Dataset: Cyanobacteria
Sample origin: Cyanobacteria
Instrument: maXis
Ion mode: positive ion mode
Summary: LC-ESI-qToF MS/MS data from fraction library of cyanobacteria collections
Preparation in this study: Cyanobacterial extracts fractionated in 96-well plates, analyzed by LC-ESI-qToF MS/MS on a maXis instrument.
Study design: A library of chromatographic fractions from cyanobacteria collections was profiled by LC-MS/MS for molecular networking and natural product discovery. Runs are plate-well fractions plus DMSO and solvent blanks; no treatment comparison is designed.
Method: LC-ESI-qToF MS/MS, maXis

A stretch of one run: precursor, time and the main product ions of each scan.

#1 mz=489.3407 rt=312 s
Ion m/z  Intensity
162.079  12
237.222  32
238.222  12
312.261  30
329.269  13
330.273  11
365.147  16
401.168  12
487.291  16
489.342  100

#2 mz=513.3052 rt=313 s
Ion m/z  Intensity
112.051  4
388.153  3
429.149  4
465.165  7
473.190  5
474.190  4
482.194  12
482.704  7
511.395  4
513.304  100

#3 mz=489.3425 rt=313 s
Ion m/z  Intensity
105.137  10
135.114  16
162.078  11
357.145  19
365.149  14
383.154  11
426.135  15
483.123  13
485.137  10
489.339  100

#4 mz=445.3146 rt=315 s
Ion m/z  Intensity
214.758  7
244.864  7
281.973  9
318.947  7
325.323  7
328.263  7
371.882  9
407.345  7
424.213  8
445.313  100

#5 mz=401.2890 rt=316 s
Ion m/z  Intensity
162.974  7
243.073  6
251.066  6
270.201  6
292.051  7
293.124  7
357.149  24
358.150  7
371.146  6
401.287  100

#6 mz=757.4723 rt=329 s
Ion m/z  Intensity
372.159  8
664.202  7
684.274  6
707.364  7
711.063  6
732.343  9
749.354  6
750.346  7
755.409  7
757.474  100

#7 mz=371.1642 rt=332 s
Ion m/z  Intensity
171.013  7
172.009  7
189.061  7
327.996  9
328.200  8
332.118  7
346.208  8
352.715  7
368.720  13
371.164  100

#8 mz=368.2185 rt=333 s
Ion m/z  Intensity
215.141  13
287.151  13
298.031  12
327.199  59
328.203  24
345.209  30
346.207  25
365.220  13
365.701  12
368.217  100

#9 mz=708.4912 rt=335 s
Ion m/z  Intensity
126.061  58
172.122  50
371.161  72
476.970  53
510.973  48
659.947  48
705.273  49
705.311  63
705.392  51
708.488  100

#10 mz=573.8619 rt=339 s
Ion m/z  Intensity
114.093  55
165.090  82
202.134  57
277.214  78
371.162  70
388.253  92
461.300  95
559.391  82
572.087  62
573.859  100

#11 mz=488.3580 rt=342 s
Ion m/z  Intensity
365.145  100
383.155  64
401.168  57
419.175  93
424.179  34
437.191  30
442.192  60
443.198  33
471.330  31
488.355  36

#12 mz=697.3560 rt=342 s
Ion m/z  Intensity
157.110  7
255.196  8
278.044  7
283.342  7
371.163  100
372.161  27
373.167  10
470.234  7
571.306  7
587.706  8

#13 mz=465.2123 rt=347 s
Ion m/z  Intensity
371.164  28
383.159  34
401.173  30
419.175  41
424.179  34
440.152  35
441.156  35
442.195  100
443.199  41
460.213  30

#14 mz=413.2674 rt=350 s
Ion m/z  Intensity
98.975  9
148.008  8
246.136  8
300.855  10
312.289  8
318.893  9
371.164  100
372.158  22
373.157  8
389.170  8

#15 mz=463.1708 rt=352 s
Ion m/z  Intensity
136.062  56
353.979  37
365.143  100
383.152  46
400.214  49
401.166  73
419.174  54
442.186  68
443.195  45
461.288  44

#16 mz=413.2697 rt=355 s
Ion m/z  Intensity
123.120  11
171.097  10
326.027  10
353.298  9
371.163  100
372.163  14
379.241  9
386.191  9
394.137  9
413.266  14

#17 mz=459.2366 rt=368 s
Ion m/z  Intensity
136.064  16
311.202  11
339.191  50
340.194  11
372.164  10
399.216  100
400.219  35
401.214  8
422.147  8
459.236  26

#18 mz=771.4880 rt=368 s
Ion m/z  Intensity
134.126  7
175.148  12
227.127  8
249.118  7
371.160  15
479.211  7
726.929  7
751.571  9
752.571  9
771.483  100

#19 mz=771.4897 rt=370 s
Ion m/z  Intensity
146.108  7
196.126  6
258.203  6
424.195  7
625.512  6
708.476  6
714.688  9
726.748  7
765.513  7
771.487  100

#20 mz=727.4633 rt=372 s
Ion m/z  Intensity
200.104  2
214.113  2
227.121  2
245.145  2
479.263  2
487.595  2
497.343  2
595.228  2
701.858  2
727.460  100

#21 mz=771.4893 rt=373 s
Ion m/z  Intensity
214.120  3
387.221  4
401.166  3
515.396  3
685.367  4
715.555  4
720.264  3
727.380  3
769.567  4
771.484  100

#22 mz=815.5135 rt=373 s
Ion m/z  Intensity
150.105  8
226.947  8
415.236  8
421.309  8
470.290  9
515.324  9
653.168  8
702.776  8
812.470  8
815.516  100

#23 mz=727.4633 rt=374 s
Ion m/z  Intensity
165.131  1
371.159  1
455.530  1
463.249  1
565.259  1
566.237  1
723.509  1
724.496  1
725.310  1
727.462  100

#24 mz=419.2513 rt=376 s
Ion m/z  Intensity
195.141  9
270.103  9
303.155  10
315.187  10
323.141  8
336.215  9
415.703  9
416.366  11
416.746  9
419.251  100

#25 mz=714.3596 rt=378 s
Ion m/z  Intensity
236.154  5
238.149  6
371.153  6
393.197  6
499.774  5
616.672  6
623.268  5
705.538  7
711.398  12
714.358  100

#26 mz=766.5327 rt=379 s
Ion m/z  Intensity
133.100  44
191.193  50
247.201  100
287.151  48
291.238  46
362.921  45
491.289  48
677.227  47
692.399  49
749.515  64

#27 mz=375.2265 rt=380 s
Ion m/z  Intensity
138.094  6
243.027  6
295.682  6
313.909  6
333.073  6
372.213  15
372.350  6
372.720  20
373.215  12
375.224  100

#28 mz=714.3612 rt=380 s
Ion m/z  Intensity
139.074  8
248.095  8
314.103  8
362.938  8
372.188  8
383.015  9
582.829  8
595.554  9
710.589  17
714.362  100

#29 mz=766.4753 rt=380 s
Ion m/z  Intensity
167.101  5
248.202  4
291.229  5
371.163  6
503.363  5
669.414  7
670.418  6
680.672  5
760.395  6
766.477  100

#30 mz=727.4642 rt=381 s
Ion m/z  Intensity
243.120  1
463.250  1
727.461  100

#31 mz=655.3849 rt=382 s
Ion m/z  Intensity
120.095  9
328.194  9
363.323  9
445.236  9
453.175  10
477.344  9
508.219  9
519.192  9
629.700  9
655.378  100

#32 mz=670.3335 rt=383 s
Ion m/z  Intensity
390.294  7
444.204  8
528.148  6
551.223  6
570.497  8
613.099  7
654.089  6
656.418  7
668.252  6
670.330  100

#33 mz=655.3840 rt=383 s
Ion m/z  Intensity
288.197  5
365.070  5
476.270  5
510.280  5
568.226  7
591.229  5
611.330  9
650.663  5
653.383  8
655.383  100

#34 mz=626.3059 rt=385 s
Ion m/z  Intensity
133.070  7
144.951  6
204.060  6
287.147  6
497.743  6
523.237  7
573.372  5
587.750  6
624.755  5
626.307  100

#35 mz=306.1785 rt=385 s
Ion m/z  Intensity
132.062  8
157.102  8
174.069  9
189.037  12
190.053  7
221.988  7
233.071  12
263.090  8
268.307  25
306.178  100

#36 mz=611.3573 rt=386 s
Ion m/z  Intensity
260.295  6
277.101  8
507.452  6
536.142  6
541.325  7
551.356  6
567.319  8
579.762  6
608.407  6
611.355  100

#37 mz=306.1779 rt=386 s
Ion m/z  Intensity
103.021  7
117.040  7
147.048  7
152.055  6
183.080  6
189.041  9
207.033  6
233.069  8
268.072  10
306.177  100

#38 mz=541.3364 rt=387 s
Ion m/z  Intensity
133.084  6
177.118  5
221.229  6
260.134  5
413.668  5
422.045  5
478.035  5
480.475  5
507.474  5
541.332  100

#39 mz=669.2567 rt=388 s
Ion m/z  Intensity
531.215  11
533.221  11
539.230  13
553.243  16
567.228  36
568.228  10
582.246  40
583.245  28
584.251  10
669.255  100

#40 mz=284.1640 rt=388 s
Ion m/z  Intensity
140.052  7
158.994  6
202.165  7
220.174  6
220.939  7
240.236  7
266.149  8
269.070  7
277.098  10
284.163  100

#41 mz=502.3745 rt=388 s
Ion m/z  Intensity
247.212  46
359.203  54
379.155  41
397.167  30
409.293  46
421.221  35
433.195  49
438.202  35
456.202  33
485.345  100

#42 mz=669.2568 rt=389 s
Ion m/z  Intensity
525.250  9
539.229  11
553.243  20
554.249  18
567.226  18
568.229  9
582.246  49
583.253  16
625.284  10
669.257  100

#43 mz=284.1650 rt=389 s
Ion m/z  Intensity
152.052  5
196.095  5
204.088  6
233.067  7
235.072  6
262.149  10
266.149  6
271.176  7
275.160  5
284.164  100

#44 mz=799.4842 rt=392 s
Ion m/z  Intensity
189.124  10
385.174  15
442.141  10
619.308  11
651.840  9
724.398  10
728.451  18
733.403  10
796.182  10
799.481  100

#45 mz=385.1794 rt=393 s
Ion m/z  Intensity
144.092  4
171.011  3
323.199  66
324.198  12
325.207  7
341.211  11
342.218  5
382.376  4
383.221  6
385.180  100

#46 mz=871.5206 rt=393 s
Ion m/z  Intensity
334.083  8
385.179  11
513.117  7
524.149  7
721.904  7
755.927  8
812.372  7
863.107  8
868.565  8
871.518  100

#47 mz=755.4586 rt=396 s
Ion m/z  Intensity
171.118  4
616.840  4
683.431  4
684.430  4
684.852  3
697.442  3
729.368  4
735.529  4
751.490  5
755.454  100

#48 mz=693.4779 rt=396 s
Ion m/z  Intensity
267.216  7
310.189  7
401.162  8
423.199  7
514.376  7
629.309  13
663.284  7
679.783  9
691.255  9
693.476  100

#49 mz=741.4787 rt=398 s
Ion m/z  Intensity
149.143  11
180.004  11
184.937  12
189.168  12
248.176  12
385.177  16
413.271  13
415.272  11
583.258  12
741.475  100

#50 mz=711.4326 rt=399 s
Ion m/z  Intensity
139.111  2
472.366  2
548.238  2
550.253  3
567.350  2
694.417  2
707.470  3
707.515  3
709.464  2
711.430  100

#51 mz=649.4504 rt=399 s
Ion m/z  Intensity
219.177  8
221.135  8
267.007  9
372.163  7
503.845  9
583.112  15
607.323  9
614.381  9
629.804  8
649.449  100

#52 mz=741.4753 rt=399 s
Ion m/z  Intensity
279.156  10
386.188  9
479.773  8
528.400  9
578.249  8
592.236  11
642.399  10
738.520  10
739.335  11
741.472  100

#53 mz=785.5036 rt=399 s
Ion m/z  Intensity
312.873  10
425.339  13
672.946  12
704.941  12
719.132  12
722.408  13
765.529  11
774.415  12
782.523  12
785.500  100

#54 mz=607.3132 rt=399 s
Ion m/z  Intensity
141.040  9
322.222  8
354.230  9
383.305  9
424.317  9
554.416  9
583.804  10
596.316  9
605.423  100
607.314  32

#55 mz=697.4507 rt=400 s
Ion m/z  Intensity
365.253  8
385.190  12
426.838  8
607.641  9
629.298  16
636.244  11
677.347  9
693.481  10
694.470  9
697.448  100

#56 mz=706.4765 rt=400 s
Ion m/z  Intensity
163.121  34
182.093  35
262.922  37
360.279  36
371.675  33
451.266  35
463.345  35
561.638  52
639.405  81
706.472  100

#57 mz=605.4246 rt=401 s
Ion m/z  Intensity
157.142  3
165.049  2
249.008  3
257.142  4
281.139  3
381.296  12
500.019  2
568.342  3
603.376  3
605.422  100

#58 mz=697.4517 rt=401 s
Ion m/z  Intensity
59.895  5
156.079  5
184.135  6
243.135  6
374.347  5
481.326  6
624.039  6
625.755  6
694.522  6
697.448  100

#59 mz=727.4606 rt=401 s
Ion m/z  Intensity
185.992  6
364.181  6
379.164  7
385.177  13
644.317  7
658.817  7
688.357  7
688.867  7
725.461  61
727.460  100

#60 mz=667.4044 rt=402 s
Ion m/z  Intensity
173.081  5
244.048  6
385.167  8
553.334  5
580.232  5
582.248  6
639.014  5
663.462  11
664.468  5
667.401  100

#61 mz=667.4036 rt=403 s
Ion m/z  Intensity
132.994  4
198.091  3
339.236  3
386.195  3
441.812  3
595.267  3
623.285  3
630.833  3
664.458  3
667.401  100

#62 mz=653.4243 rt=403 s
Ion m/z  Intensity
107.087  4
243.126  5
303.140  4
347.178  5
365.150  6
375.188  4
450.185  5
649.445  5
650.453  4
653.421  100

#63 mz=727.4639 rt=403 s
Ion m/z  Intensity
200.113  6
385.177  7
408.221  7
412.664  7
460.018  7
549.763  6
550.248  8
631.253  6
725.450  29
727.460  100

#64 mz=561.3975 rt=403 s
Ion m/z  Intensity
111.078  5
215.144  6
220.936  5
256.125  7
288.916  7
289.696  5
352.225  5
386.172  5
464.284  7
561.396  100

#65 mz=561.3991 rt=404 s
Ion m/z  Intensity
108.090  3
184.051  3
260.141  3
288.920  6
366.418  3
385.177  3
392.854  3
428.719  3
481.981  3
561.398  100

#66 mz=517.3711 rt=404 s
Ion m/z  Intensity
122.022  6
226.947  7
269.129  6
349.325  6
385.182  16
456.180  6
457.224  7
498.502  7
507.479  6
517.370  100

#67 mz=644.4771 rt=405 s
Ion m/z  Intensity
54.056  15
269.887  16
271.193  15
380.227  18
385.172  17
386.180  14
472.360  16
641.411  100
642.412  45
644.478  66

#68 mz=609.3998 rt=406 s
Ion m/z  Intensity
133.088  5
194.075  5
232.094  5
233.077  5
385.340  5
534.254  5
546.268  5
597.664  5
607.374  5
609.397  100

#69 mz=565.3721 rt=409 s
Ion m/z  Intensity
232.100  3
278.110  4
382.314  4
383.798  3
424.867  4
448.775  4
531.722  4
562.402  4
563.370  4
565.371  100

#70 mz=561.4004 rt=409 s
Ion m/z  Intensity
209.134  22
216.091  22
265.163  21
306.219  22
307.132  26
318.122  20
471.041  25
523.156  22
527.389  21
561.395  100

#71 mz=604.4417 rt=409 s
Ion m/z  Intensity
119.061  45
149.097  45
157.170  61
261.233  55
265.173  45
287.694  45
331.215  52
385.914  58
424.079  50
587.409  100

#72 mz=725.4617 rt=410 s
Ion m/z  Intensity
180.103  11
189.146  11
325.162  11
344.155  10
385.184  11
531.241  10
600.757  10
623.293  10
655.485  9
725.459  100

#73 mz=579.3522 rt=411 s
Ion m/z  Intensity
191.105  2
366.296  3
468.230  3
488.505  2
563.375  2
576.247  2
576.357  2
576.881  2
577.389  2
579.351  100

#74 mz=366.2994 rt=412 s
Ion m/z  Intensity
132.992  7
140.920  6
163.106  5
261.140  9
286.311  5
301.056  6
321.126  9
324.850  7
331.139  7
366.298  100

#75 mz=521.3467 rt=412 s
Ion m/z  Intensity
80.916  4
90.030  4
264.111  4
311.252  4
313.278  6
381.181  6
453.174  4
456.159  4
477.222  5
521.344  100

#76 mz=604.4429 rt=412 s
Ion m/z  Intensity
116.053  30
132.985  27
133.086  41
263.128  54
366.304  39
445.169  30
586.197  29
587.418  63
600.870  29
604.438  100

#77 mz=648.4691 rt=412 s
Ion m/z  Intensity
123.115  63
158.979  74
256.858  64
423.305  69
434.210  63
470.882  62
484.379  63
548.312  62
631.436  100
646.714  63

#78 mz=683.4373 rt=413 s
Ion m/z  Intensity
144.104  8
228.951  8
236.156  8
335.223  8
381.171  9
426.230  8
429.350  8
474.374  8
606.376  8
683.436  100

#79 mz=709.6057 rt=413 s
Ion m/z  Intensity
223.203  10
236.153  13
275.180  10
366.296  100
367.303  26
626.238  10
645.091  10
702.328  10
706.572  11
707.503  16

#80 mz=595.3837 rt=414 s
Ion m/z  Intensity
158.964  3
176.039  3
271.273  3
448.459  3
460.868  3
462.331  3
469.255  3
509.278  3
533.077  3
595.380  100

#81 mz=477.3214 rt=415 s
Ion m/z  Intensity
133.992  9
156.079  15
199.098  9
337.157  15
366.304  16
397.172  10
425.232  10
445.005  9
454.176  12
477.319  100

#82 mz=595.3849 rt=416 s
Ion m/z  Intensity
142.938  8
156.074  8
177.116  10
201.113  8
304.157  8
339.291  11
397.173  11
443.197  9
583.381  8
595.381  100

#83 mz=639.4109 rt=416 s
Ion m/z  Intensity
157.097  6
193.158  7
220.922  6
369.135  7
409.464  6
414.842  6
466.121  7
498.315  8
534.930  6
639.406  100

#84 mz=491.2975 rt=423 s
Ion m/z  Intensity
220.942  8
301.186  9
375.892  10
413.251  17
458.265  9
480.776  9
481.653  9
489.231  10
489.319  14
491.299  100

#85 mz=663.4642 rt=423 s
Ion m/z  Intensity
197.094  7
233.220  7
253.145  8
290.180  8
379.272  8
468.216  7
504.792  8
660.406  7
661.250  10
663.460  100

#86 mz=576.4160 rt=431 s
Ion m/z  Intensity
107.966  22
243.148  21
311.273  20
328.198  20
344.306  23
347.891  22
370.874  23
413.373  26
454.286  21
576.415  100

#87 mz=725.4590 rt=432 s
Ion m/z  Intensity
241.148  11
306.917  11
309.201  18
413.259  10
496.070  10
497.388  14
622.310  11
646.229  10
723.442  78
725.459  100

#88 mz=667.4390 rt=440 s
Ion m/z  Intensity
226.947  10
301.138  15
599.463  19
623.765  9
649.962  10
662.786  10
663.472  13
664.479  11
665.470  10
667.436  100

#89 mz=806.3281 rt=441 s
Ion m/z  Intensity
503.215  11
716.157  11
754.810  13
799.349  11
803.322  16
803.807  23
803.820  13
804.337  11
804.823  18
806.324  100

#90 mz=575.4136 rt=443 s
Ion m/z  Intensity
327.232  7
372.900  6
379.389  13
395.862  6
506.314  7
536.520  7
541.849  7
572.358  7
572.410  11
575.416  100

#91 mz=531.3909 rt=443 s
Ion m/z  Intensity
159.084  10
185.059  12
210.057  10
219.852  10
291.154  10
337.267  10
461.218  11
479.232  11
513.324  11
531.389  100

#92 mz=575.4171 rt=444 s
Ion m/z  Intensity
229.138  9
242.806  9
360.162  9
362.671  9
397.344  15
438.154  8
445.295  9
558.274  8
572.417  13
575.414  100

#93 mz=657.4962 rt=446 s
Ion m/z  Intensity
117.087  7
294.676  8
319.864  7
579.062  7
616.286  7
642.792  7
654.418  10
655.403  7
655.571  9
657.492  100

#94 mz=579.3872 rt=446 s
Ion m/z  Intensity
136.083  10
397.348  18
438.709  10
479.468  11
496.247  12
548.853  12
560.850  12
576.414  21
577.842  11
579.383  100

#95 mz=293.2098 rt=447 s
Ion m/z  Intensity
158.966  22
197.022  11
213.137  15
226.947  12
237.934  10
246.002  10
266.114  11
291.171  17
291.193  22
293.210  100

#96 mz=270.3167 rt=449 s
Ion m/z  Intensity
122.063  7
140.108  6
233.234  10
239.065  7
249.923  6
251.238  9
253.222  6
260.949  7
268.268  6
270.315  100

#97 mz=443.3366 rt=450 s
Ion m/z  Intensity
105.067  9
242.927  11
288.922  11
388.703  9
403.750  9
420.267  9
440.323  10
441.300  11
441.336  10
443.333  100

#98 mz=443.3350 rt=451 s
Ion m/z  Intensity
316.162  9
325.209  10
336.190  8
347.290  9
385.192  8
429.264  8
440.311  9
441.237  10
441.347  8
443.335  100

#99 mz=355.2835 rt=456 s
Ion m/z  Intensity
100.077  60
220.933  89
226.956  58
243.110  76
272.184  68
288.919  87
307.101  63
323.183  68
346.240  75
353.273  100

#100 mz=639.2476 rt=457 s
Ion m/z  Intensity
479.285  7
493.228  9
552.237  25
553.236  12
554.243  8
560.157  7
595.879  7
614.371  7
637.400  8
639.243  100

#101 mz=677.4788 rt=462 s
Ion m/z  Intensity
226.948  9
263.141  10
280.201  8
335.263  8
503.192  8
541.732  8
597.760  8
612.793  10
625.909  8
677.476  100

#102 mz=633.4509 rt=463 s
Ion m/z  Intensity
204.148  11
275.127  11
362.926  15
430.913  11
523.375  11
609.895  21
613.467  15
631.064  11
631.399  22
633.451  100

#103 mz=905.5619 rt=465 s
Ion m/z  Intensity
163.111  6
165.084  6
226.953  6
463.199  6
744.566  6
821.953  7
833.779  6
857.794  6
902.604  6
905.563  100

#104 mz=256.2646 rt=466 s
Ion m/z  Intensity
118.110  3
139.050  4
149.155  3
178.219  3
178.994  3
180.793  3
215.077  3
244.942  4
254.249  3
256.264  100

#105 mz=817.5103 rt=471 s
Ion m/z  Intensity
226.950  5
288.927  2
331.259  2
354.316  3
483.941  2
492.348  3
679.710  2
788.944  3
813.554  3
817.504  100

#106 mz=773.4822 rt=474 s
Ion m/z  Intensity
172.109  2
226.948  6
236.919  2
275.200  2
498.900  2
506.175  2
717.095  2
726.469  2
770.523  4
773.480  100

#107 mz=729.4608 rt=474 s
Ion m/z  Intensity
143.131  11
169.088  15
645.526  13
654.737  11
683.375  10
725.459  21
725.622  10
726.462  24
727.480  24
729.458  100

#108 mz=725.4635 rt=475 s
Ion m/z  Intensity
226.955  16
243.123  15
335.402  15
350.901  15
400.186  15
716.663  16
721.438  23
721.480  22
721.525  18
725.465  100

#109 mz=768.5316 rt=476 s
Ion m/z  Intensity
273.088  61
313.225  80
469.195  66
494.812  72
591.421  72
593.423  65
721.306  81
765.510  100
766.543  89
768.533  85

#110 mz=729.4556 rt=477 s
Ion m/z  Intensity
155.071  2
226.952  5
287.144  3
485.738  3
645.495  3
725.464  5
726.450  3
727.042  2
727.459  5
729.453  100

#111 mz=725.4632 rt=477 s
Ion m/z  Intensity
119.094  30
162.097  38
229.135  30
271.155  29
332.205  28
418.251  31
524.764  31
643.336  38
669.459  35
725.453  100

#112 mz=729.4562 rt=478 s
Ion m/z  Intensity
276.158  2
479.228  2
557.879  2
645.515  2
688.670  2
725.468  3
726.473  4
727.435  3
727.482  3
729.454  100

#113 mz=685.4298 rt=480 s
Ion m/z  Intensity
159.120  3
236.152  4
456.365  4
474.376  7
681.467  4
682.284  4
682.560  3
683.452  4
683.605  7
685.428  100

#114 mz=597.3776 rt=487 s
Ion m/z  Intensity
200.101  16
201.170  12
287.154  15
325.237  11
458.223  11
480.279  11
510.924  11
594.401  11
595.378  12
597.374  100

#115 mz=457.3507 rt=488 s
Ion m/z  Intensity
142.056  7
201.063  6
235.750  6
349.835  7
351.251  6
410.214  7
431.737  6
435.264  6
455.273  7
457.350  100

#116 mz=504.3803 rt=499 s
Ion m/z  Intensity
202.097  9
285.151  7
355.163  7
400.859  8
424.211  7
460.244  7
494.244  7
501.353  8
502.347  11
504.379  100

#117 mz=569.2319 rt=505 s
Ion m/z  Intensity
158.960  12
175.100  11
226.955  16
294.940  11
302.093  20
362.926  22
566.428  10
567.386  12
567.433  13
569.233  100

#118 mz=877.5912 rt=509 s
Ion m/z  Intensity
226.951  10
293.049  9
324.892  8
481.300  11
666.476  9
758.310  9
859.448  10
874.603  13
875.583  9
877.583  100
